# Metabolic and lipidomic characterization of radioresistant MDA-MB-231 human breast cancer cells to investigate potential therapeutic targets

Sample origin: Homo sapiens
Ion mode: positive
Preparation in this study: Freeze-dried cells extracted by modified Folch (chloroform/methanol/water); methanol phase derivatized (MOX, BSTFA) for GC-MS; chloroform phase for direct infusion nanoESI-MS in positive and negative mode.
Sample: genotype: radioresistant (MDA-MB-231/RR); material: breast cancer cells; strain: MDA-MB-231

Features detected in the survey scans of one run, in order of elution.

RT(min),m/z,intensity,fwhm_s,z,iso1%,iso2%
0.39,705.4,1.6e4,3,-,-,-
0.39,1015.3,1.5e4,6,-,-,-
0.39,707.8,1.5e4,7,-,-,-
0.39,1066.8,1.3e4,1,-,-,-
0.39,794.0,1.3e4,2,-,-,-
0.39,582.8,1.3e4,2,-,-,-
0.39,946.1,1.2e4,1,-,-,-
0.39,815.6,2.6e4,10,-,-,-
0.39,808.6,2.4e4,6,-,-,-
0.39,734.3,2.3e4,1,-,-,-
0.39,805.8,2.3e4,2,-,-,-
0.39,809.1,1.9e4,2,-,-,-
0.39,577.7,1.9e4,1,-,-,-
0.39,686.4,1.9e4,1,-,-,-
0.39,767.4,1.8e4,7,-,-,-
0.39,778.2,1.6e4,3,-,-,-
0.39,1027.6,1.5e4,1,-,-,-
0.39,551.1,1.4e4,1,-,-,-
0.39,508.8,1.3e4,1,-,-,-
0.39,828.1,1.3e4,4,-,-,-
0.39,590.1,1.2e4,2,-,-,-
0.39,1073.8,1.2e4,1,-,-,-
0.39,595.9,2.3e4,4,-,-,-
0.39,813.6,2.2e4,3,-,-,-
0.39,671.0,1.7e4,6,-,-,-
0.39,731.4,1.5e4,11,-,-,-
0.40,986.1,2.3e4,6,1,72,-
0.40,656.7,2.1e4,1,-,-,-
0.40,920.9,1.6e4,2,-,-,-
0.40,1038.6,1.5e4,7,-,-,-
0.40,632.6,1.5e4,3,-,-,-
0.40,692.5,1.5e4,1,-,-,-
0.40,638.5,1.4e4,1,-,-,-
0.40,705.9,1.4e4,1,-,-,-
0.40,812.8,1.4e4,2,-,-,-
0.40,1019.7,1.3e4,2,-,-,-
0.40,1071.1,1.2e4,2,-,-,-
0.40,583.5,1.2e4,1,-,-,-
0.40,655.1,1.2e4,3,-,-,-
0.40,808.6,2.6e4,10,-,-,-
